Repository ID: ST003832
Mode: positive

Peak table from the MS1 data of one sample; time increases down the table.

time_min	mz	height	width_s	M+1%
7.62	191.038	1.0e5	23	-
7.62	322.076	9.6e4	28	-
7.62	280.136	7.3e4	30	-
7.62	407.081	5.5e4	30	-
7.62	253.111	5.5e4	45	-
7.65	331.137	1.8e5	18	-
7.65	333.092	8.3e4	16	-
7.65	286.061	6.7e4	19	-
7.65	328.123	5.1e4	13	-
7.67	177.062	4.4e5	12	-
7.67	246.001	1.9e5	28	-
7.67	325.123	1.8e5	21	-
7.67	300.122	7.2e4	11	-
7.67	156.066	6.0e4	40	-
7.67	188.092	5.5e4	34	-
7.67	235.129	5.1e4	11	-
7.67	119.034	4.9e4	19	-
7.67	186.076	4.4e4	21	-
7.70	222.097	3.7e5	63	-
7.70	253.103	1.7e5	30	-
7.70	327.103	1.2e5	20	-
7.70	216.086	1.2e5	17	-
7.70	209.049	7.2e4	25	-
7.70	155.114	6.8e4	16	-
7.70	302.136	6.0e4	14	-
7.70	230.113	4.8e4	28	-
7.70	140.057	4.5e4	21	-
7.70	353.118	4.4e4	14	-
7.72	355.106	3.1e5	43	22
7.72	406.078	2.7e5	54	-
7.72	446.071	2.7e5	34	-
7.72	440.119	1.7e5	40	-
7.72	486.063	1.3e5	31	-
7.72	422.108	6.9e4	27	-
7.72	147.088	6.4e4	21	-
7.72	147.092	5.5e4	49	-
7.72	210.112	5.0e4	15	-
7.72	90.032	4.7e4	9	-
7.72	228.123	4.5e4	34	-
7.75	252.107	4.4e5	64	-
7.75	469.037	1.7e5	49	-
7.75	423.105	1.7e5	31	-
7.75	458.130	1.6e5	36	-
7.75	207.124	7.3e4	64	-
7.75	145.986	4.6e4	27	-
7.75	147.022	4.5e4	25	-
7.77	204.098	2.7e5	20	-
7.77	463.086	2.3e5	48	-
7.77	247.057	5.8e4	11	-
7.80	323.108	2.5e5	26	-
7.80	277.089	2.3e5	17	-
7.80	405.082	7.5e4	57	-
7.80	539.153	6.9e4	14	-
7.80	113.071	5.2e4	30	-
7.80	417.208	4.5e4	9	-
7.82	388.067	1.4e5	43	-
7.82	288.119	5.8e4	15	-
7.82	313.127	4.8e4	20	-
7.85	445.074	8.2e4	43	-
7.85	274.103	5.5e4	12	-
7.85	329.122	4.5e4	9	-
7.87	145.100	4.0e5	9	-
7.87	213.123	1.9e5	54	-
7.87	205.191	1.7e5	77	-
7.87	265.114	1.2e5	15	-
7.87	322.124	1.1e5	14	-
7.87	257.026	9.3e4	18	-
7.87	480.055	8.5e4	42	-
7.87	113.107	5.0e4	45	-
7.90	385.128	2.4e5	15	17
7.90	136.112	1.1e5	107	-
7.90	117.068	1.0e5	10	-
7.90	164.067	9.8e4	45	-
7.90	175.035	6.3e4	19	-
7.90	275.073	5.7e4	34	-
7.90	129.077	4.7e4	45	-
7.90	177.160	4.5e4	19	-
7.92	350.101	1.1e5	12	-
7.92	488.141	9.3e4	13	-
7.92	292.066	7.8e4	33	-
7.92	201.087	7.7e4	18	-
7.92	410.073	7.2e4	40	-
7.92	428.083	7.1e4	34	-
7.92	427.099	6.4e4	37	-
7.92	409.089	5.9e4	34	-
7.92	354.042	5.3e4	27	-
7.95	349.087	1.9e5	33	-
7.95	74.096	1.8e5	27	-
7.95	230.186	1.3e5	46	-
7.95	167.052	1.2e5	7	-
7.95	462.045	6.2e4	26	-
7.95	138.091	6.1e4	55	-
7.95	218.987	5.4e4	15	-
7.95	316.113	5.4e4	13	-
7.95	314.034	4.7e4	28	-
7.97	74.023	2.0e5	6	-
7.97	116.067	1.6e5	12	-
7.97	106.086	1.5e5	18	-
7.97	130.159	1.3e5	83	-
7.97	152.047	5.1e4	30	-
8.00	78.036	1.2e5	7	-
8.00	163.108	1.1e5	15	-
8.00	116.038	1.0e5	21	-
8.00	164.143	6.6e4	58	-
8.00	193.083	4.9e4	18	-
8.00	231.097	4.5e4	12	-
8.02	171.070	2.6e5	15	-
8.02	172.059	2.2e5	9	-
8.02	194.049	1.3e5	13	-
8.02	172.008	1.2e5	13	-
8.02	188.035	1.1e5	13	-
8.02	173.060	7.7e4	12	-
8.02	434.135	6.2e4	9	-
8.02	172.080	5.7e4	10	-
8.02	261.108	4.8e4	12	-
8.02	470.040	4.7e4	7	-
8.05	249.108	3.7e5	16	-
8.05	74.023	2.9e5	9	-
8.05	75.026	1.1e5	13	-
8.05	383.153	7.3e4	16	-
8.05	537.166	6.6e4	13	-
8.05	306.129	4.5e4	16	-
8.07	124.087	4.6e5	35	-
8.07	77.027	4.1e5	15	-
8.07	173.066	3.5e5	12	-
8.07	442.977	3.0e5	15	18
8.07	158.154	2.0e5	64	-
8.07	178.123	1.9e5	58	-
8.07	279.046	1.7e5	15	-
8.07	592.994	1.0e5	13	-
8.07	377.140	6.3e4	10	-
8.07	255.008	6.2e4	43	-
8.07	230.120	5.2e4	9	-
8.07	312.996	4.9e4	15	-
8.07	131.016	4.8e4	7	-
8.07	224.106	4.5e4	9	-
8.09	174.071	2.6e5	15	-
8.09	166.048	1.6e5	12	-
8.09	78.036	1.5e5	10	-
8.09	173.073	1.2e5	15	-
8.09	123.040	1.1e5	43	-
8.09	107.065	1.0e5	16	-
8.09	575.967	7.0e4	12	-
8.09	166.063	6.9e4	16	-
8.09	832.110	6.2e4	7	-
8.09	392.061	4.7e4	18	-
8.09	320.072	4.7e4	12	-
8.12	244.129	2.6e5	18	-
8.12	153.040	1.6e5	13	-
8.12	156.039	1.6e5	16	-
8.12	225.048	1.5e5	12	-
8.12	172.077	9.6e4	16	-
8.12	154.057	6.3e4	15	-
8.12	95.060	4.9e4	33	-
8.12	231.144	4.6e4	6	-
8.14	376.084	3.5e5	49	-
8.14	414.104	2.8e5	25	-
8.14	260.076	1.2e5	31	-
8.14	229.043	8.8e4	16	-
8.14	172.125	8.7e4	13	-
8.14	172.006	7.6e4	13	-
8.14	419.060	7.5e4	24	-
8.14	457.159	6.2e4	12	-
8.14	93.021	5.2e4	61	-
8.14	224.113	4.7e4	7	-
8.17	246.072	4.8e5	15	-
8.17	414.153	2.6e5	12	17
8.17	204.063	9.3e4	16	-
8.17	272.133	8.8e4	22	-
8.17	178.159	7.4e4	104	-
8.17	362.071	6.5e4	37	-
8.17	114.091	5.4e4	48	-
8.17	406.131	5.0e4	9	-
8.19	138.079	1.2e5	13	-
8.19	331.044	8.6e4	24	-
8.19	413.108	8.1e4	21	-
8.19	336.072	7.6e4	6	-
8.19	410.109	6.3e4	22	-
8.19	255.107	6.3e4	24	-
8.19	295.113	6.3e4	43	-
8.19	138.019	6.2e4	13	-
8.19	122.081	5.4e4	12	-
8.22	329.072	1.3e5	16	-
8.22	347.088	1.3e5	12	-
8.22	279.118	1.2e5	18	-
8.22	304.102	9.5e4	16	-
8.22	218.077	8.3e4	10	-
8.22	462.141	6.6e4	12	-
8.22	265.080	5.1e4	10	-
8.24	203.102	4.2e5	18	-
8.24	326.088	2.5e5	18	-
8.24	232.081	2.0e5	40	-
8.24	236.150	1.3e5	18	-
8.24	161.056	1.1e5	16	-
8.24	212.086	1.1e5	19	-
8.24	163.071	1.1e5	34	-
8.24	361.208	1.1e5	13	-
8.24	326.125	7.7e4	16	-
8.24	378.083	6.2e4	12	-
8.24	400.243	4.8e4	21	-
